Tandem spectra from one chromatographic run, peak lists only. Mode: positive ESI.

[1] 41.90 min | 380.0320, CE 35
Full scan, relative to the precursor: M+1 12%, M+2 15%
# >30%
311.9239

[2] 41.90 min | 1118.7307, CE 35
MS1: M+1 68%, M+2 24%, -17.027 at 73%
# >30%
752.3563,778.3578,839.4266,914.7058,948.4500,1033.1240,1034.5454,1074.8198,1089.6559
# 5-30%
514.9730,564.3290,668.7906,759.4557

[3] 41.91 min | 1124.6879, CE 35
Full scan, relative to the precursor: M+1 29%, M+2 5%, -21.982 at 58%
# >30%
1065.7147,1066.6292
# 5-30%
995.5593,1105.6208,1106.6315

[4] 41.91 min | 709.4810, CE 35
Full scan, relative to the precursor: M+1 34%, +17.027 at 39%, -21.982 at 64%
# >30%
597.4162
# 5-30%
453.3197,467.3232,471.3353,611.4299

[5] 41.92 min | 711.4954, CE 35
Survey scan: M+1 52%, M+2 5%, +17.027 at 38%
# >30%
599.6586
# 5-30%
429.3509,516.3967,599.0387,613.5367
# <5%
473.8043,664.9434

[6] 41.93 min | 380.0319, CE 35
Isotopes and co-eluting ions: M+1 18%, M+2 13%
# >30%
311.9158

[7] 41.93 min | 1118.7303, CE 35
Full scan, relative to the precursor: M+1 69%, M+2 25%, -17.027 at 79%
# >30%
370.2267,477.2931,580.5769,763.5410,805.1821,852.3302,910.7904,946.4263,1008.8273,1073.6917
# 5-30%
957.6198

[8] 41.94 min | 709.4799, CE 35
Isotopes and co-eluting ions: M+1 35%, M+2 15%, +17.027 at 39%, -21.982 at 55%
# >30%
597.4645

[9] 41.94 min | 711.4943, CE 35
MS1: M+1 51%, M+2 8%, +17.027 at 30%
# >30%
599.3983
# 5-30%
517.4382,693.9268
# <5%
317.3950,343.3583,361.0719,428.4125,472.6649,543.5494,581.3574

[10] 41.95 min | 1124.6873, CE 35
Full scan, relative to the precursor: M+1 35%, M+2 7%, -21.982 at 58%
# >30%
1065.6182,1066.6155
# 5-30%
994.5601,995.5913,1105.6268,1106.6058

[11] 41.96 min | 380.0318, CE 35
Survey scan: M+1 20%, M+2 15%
# >30%
311.9374

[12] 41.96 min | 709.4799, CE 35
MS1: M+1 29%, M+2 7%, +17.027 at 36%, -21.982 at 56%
# >30%
597.5286

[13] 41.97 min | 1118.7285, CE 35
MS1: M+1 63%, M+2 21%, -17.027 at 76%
# >30%
608.6049,634.2322,642.8629,910.6732,949.4893,962.6017,1091.5576
# 5-30%
865.2404,870.7542,1074.5626

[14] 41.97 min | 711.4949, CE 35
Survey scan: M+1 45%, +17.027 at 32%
# >30%
599.3700
# 5-30%
472.4704,473.5384,499.3900,516.7659,581.6597,613.3492
# <5%
549.4357

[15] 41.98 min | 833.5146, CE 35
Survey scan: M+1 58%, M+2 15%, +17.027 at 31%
# >30%
573.3469,808.5873,809.5313
# 5-30%
554.3430,555.0378,687.3142,702.6684,718.0456,721.0710,745.2482,758.9409,815.2526,816.4518,819.1230

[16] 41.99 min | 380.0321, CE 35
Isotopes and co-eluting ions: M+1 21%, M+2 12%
# >30%
311.9474

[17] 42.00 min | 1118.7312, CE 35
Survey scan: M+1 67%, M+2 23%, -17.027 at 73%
# >30%
910.5570,921.5186,1061.5375,1075.4171,1091.5243
# 5-30%
654.6595,665.4997,692.4821,809.5216,880.6152,962.9082,1002.7195,1008.7361,1057.7213

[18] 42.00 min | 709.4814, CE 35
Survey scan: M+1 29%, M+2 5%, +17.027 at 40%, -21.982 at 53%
# >30%
597.4177
# 5-30%
611.4254
# <5%
471.2543,579.2765,691.2816

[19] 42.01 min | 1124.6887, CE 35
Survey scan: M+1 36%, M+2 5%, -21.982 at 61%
# >30%
1065.6335,1066.5984
# 5-30%
995.6056,1105.6042,1106.6326
# <5%
994.5168

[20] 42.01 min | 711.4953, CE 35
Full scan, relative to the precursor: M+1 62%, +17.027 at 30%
# >30%
599.4006
# <5%
693.0736

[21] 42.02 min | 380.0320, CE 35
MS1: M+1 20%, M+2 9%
# >30%
311.9918

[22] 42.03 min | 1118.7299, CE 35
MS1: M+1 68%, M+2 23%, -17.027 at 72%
# >30%
524.3640,892.4497,946.5249,1021.4554,1074.4324,1076.3564,1090.5034,1091.4598
# 5-30%
733.3012,967.3741

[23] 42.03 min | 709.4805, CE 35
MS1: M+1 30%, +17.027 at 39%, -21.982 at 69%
# >30%
597.4930
# 5-30%
596.8599
# <5%
611.4197

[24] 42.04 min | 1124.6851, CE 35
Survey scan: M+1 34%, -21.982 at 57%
# >30%
1065.7292,1066.6313
# 5-30%
995.5706,1105.6578,1106.6357

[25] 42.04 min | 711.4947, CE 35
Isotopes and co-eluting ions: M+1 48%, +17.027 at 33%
# >30%
599.4643
# 5-30%
693.4561

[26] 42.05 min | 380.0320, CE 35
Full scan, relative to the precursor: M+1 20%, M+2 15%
# >30%
311.9241

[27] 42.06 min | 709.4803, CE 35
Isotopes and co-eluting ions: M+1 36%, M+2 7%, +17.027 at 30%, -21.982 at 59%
# >30%
597.4128
# <5%
611.5585

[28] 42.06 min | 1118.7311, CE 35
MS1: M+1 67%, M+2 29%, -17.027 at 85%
# >30%
648.3866,654.6455,732.8070,736.3080,910.6417,962.8662,1008.5149,1075.7439,1089.9565,1091.4905,1100.6451
# 5-30%
524.5884,896.5886,1013.6414

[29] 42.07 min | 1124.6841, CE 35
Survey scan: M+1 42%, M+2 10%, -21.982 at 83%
# >30%
1065.6537,1066.6168
# 5-30%
994.5400,995.5499,1105.6204,1106.5980

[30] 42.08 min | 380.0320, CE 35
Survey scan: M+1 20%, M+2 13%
# >30%
311.9046

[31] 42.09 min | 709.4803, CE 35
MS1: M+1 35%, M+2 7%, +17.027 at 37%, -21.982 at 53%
# >30%
597.5480
# 5-30%
317.2105,414.6797,467.3394,471.0880,596.8596,691.4326
# <5%
453.2013,579.3932,611.3264,614.1960

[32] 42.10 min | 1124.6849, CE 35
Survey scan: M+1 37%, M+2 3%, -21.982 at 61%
# >30%
1065.5762,1066.5876
# 5-30%
995.6620,1105.8295,1106.6937

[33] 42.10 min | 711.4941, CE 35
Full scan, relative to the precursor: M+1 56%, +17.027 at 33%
# >30%
599.4288
# 5-30%
322.8347,472.9468,613.6771,693.1667
# <5%
584.7198

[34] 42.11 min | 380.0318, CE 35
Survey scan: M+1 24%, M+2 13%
# >30%
311.9235

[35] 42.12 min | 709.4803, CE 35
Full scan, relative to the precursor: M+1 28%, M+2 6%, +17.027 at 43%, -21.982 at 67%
# >30%
597.4176
# 5-30%
611.4710

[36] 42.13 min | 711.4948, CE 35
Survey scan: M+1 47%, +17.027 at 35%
# >30%
599.6177
# 5-30%
598.9194
# <5%
561.0905,613.3796

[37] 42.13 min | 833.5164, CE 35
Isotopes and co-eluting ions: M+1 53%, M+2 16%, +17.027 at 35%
# >30%
573.5608,809.7131,810.5411,815.1992
# 5-30%
317.2668,577.1351,633.6854,702.5248,735.5254,751.2244,781.0665,784.1928,793.1255,808.4767

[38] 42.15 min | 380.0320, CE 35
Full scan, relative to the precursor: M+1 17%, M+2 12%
# >30%
311.8803

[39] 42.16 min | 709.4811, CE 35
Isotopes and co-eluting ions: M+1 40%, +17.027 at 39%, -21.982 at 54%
# >30%
597.5292
# 5-30%
596.5799,638.7172,673.3520,691.2208
# <5%
425.1035,523.9158,629.3564,692.4123

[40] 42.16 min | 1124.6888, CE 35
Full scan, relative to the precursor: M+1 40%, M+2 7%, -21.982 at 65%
# >30%
1065.6774,1066.6410
# 5-30%
994.5635,995.5536,1105.6682,1106.6482
# <5%
1037.7058,1038.6835,1096.7704

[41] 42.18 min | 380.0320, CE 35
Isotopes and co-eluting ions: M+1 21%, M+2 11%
# >30%
311.9272

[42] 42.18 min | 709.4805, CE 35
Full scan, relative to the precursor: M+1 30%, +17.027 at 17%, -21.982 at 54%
# >30%
597.5826
# 5-30%
596.9133,691.3422

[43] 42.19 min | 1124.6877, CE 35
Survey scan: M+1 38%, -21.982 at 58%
# >30%
1066.6433
# 5-30%
995.5974,1065.7850,1105.8629,1106.6702
# <5%
1038.5988

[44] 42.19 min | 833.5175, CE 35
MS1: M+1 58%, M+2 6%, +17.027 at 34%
# >30%
317.1622,573.0238,573.6249,809.7155
# 5-30%
577.0433,680.8976,702.8556,737.4854,745.4916,751.0753,759.2905,808.6077,810.5767,815.2491

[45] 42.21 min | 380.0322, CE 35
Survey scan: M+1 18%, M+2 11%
# >30%
311.9793

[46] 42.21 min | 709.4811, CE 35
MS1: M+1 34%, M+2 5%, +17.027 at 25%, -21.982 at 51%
# >30%
597.5975
# 5-30%
397.2758,575.0925,579.4949,596.9348,611.5092,691.6472
# <5%
302.0882,629.4520,633.5152

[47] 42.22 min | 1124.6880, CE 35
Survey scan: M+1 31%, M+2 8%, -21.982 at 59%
# >30%
1065.6105,1066.6243
# 5-30%
994.6108,995.6329,1105.6722,1106.6682
# <5%
1038.6239

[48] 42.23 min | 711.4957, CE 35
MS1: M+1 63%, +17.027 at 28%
# >30%
599.5826
# 5-30%
431.4364,475.3605,517.5501,563.2672,587.6049,598.8627,611.8288
# <5%
279.2311,612.9800,693.4152

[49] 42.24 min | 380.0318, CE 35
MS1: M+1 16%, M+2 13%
# >30%
311.9700

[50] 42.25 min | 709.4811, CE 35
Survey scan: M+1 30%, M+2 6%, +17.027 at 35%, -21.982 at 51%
# >30%
597.5746
# 5-30%
448.4970,523.7540,611.3848,691.4483
# <5%
396.2435,397.3344,629.5240

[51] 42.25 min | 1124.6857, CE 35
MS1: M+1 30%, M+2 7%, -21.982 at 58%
# >30%
1065.6406,1066.6260
# 5-30%
995.5867,1105.6161,1106.6360
# <5%
1096.5852

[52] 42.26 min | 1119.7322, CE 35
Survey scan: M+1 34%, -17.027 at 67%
# >30%
524.3662,588.2294,738.5403,877.6624,992.3167,999.0427,1047.7297,1075.8547,1092.7031
# 5-30%
525.4279,600.6759,783.7139,907.3129,949.4967

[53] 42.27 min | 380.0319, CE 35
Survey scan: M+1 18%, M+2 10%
# >30%
311.9088

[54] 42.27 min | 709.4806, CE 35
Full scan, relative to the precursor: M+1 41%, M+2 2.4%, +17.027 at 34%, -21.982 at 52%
# >30%
597.5270
# 5-30%
453.1465,601.0243,611.4713,691.5614

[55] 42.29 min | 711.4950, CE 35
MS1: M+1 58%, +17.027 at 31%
# >30%
599.5920
# 5-30%
613.2487,693.4446

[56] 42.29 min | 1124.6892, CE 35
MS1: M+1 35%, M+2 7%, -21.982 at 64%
# >30%
1065.6965,1066.6477
# 5-30%
994.6147,995.6962,1105.7014,1106.6749

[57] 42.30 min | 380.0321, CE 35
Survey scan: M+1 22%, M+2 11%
# >30%
311.8737

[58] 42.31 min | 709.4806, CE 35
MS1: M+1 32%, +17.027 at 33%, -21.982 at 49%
# >30%
597.4348

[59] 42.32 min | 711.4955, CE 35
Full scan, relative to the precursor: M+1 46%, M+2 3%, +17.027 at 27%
# >30%
599.4623
# 5-30%
613.3660,692.6891,693.5128

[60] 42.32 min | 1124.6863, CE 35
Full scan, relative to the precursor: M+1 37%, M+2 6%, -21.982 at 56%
# >30%
1065.6614,1066.6123
# 5-30%
994.5649,995.5786,1105.6450,1106.5835

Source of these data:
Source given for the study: Brassica oleracea var. capitata
Mass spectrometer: LTQ-FT (Thermo Fisher Scientific)
Sample: tissue: leaf; organism: Brassica oleracea var. capitata; cultivar: K7-705
Data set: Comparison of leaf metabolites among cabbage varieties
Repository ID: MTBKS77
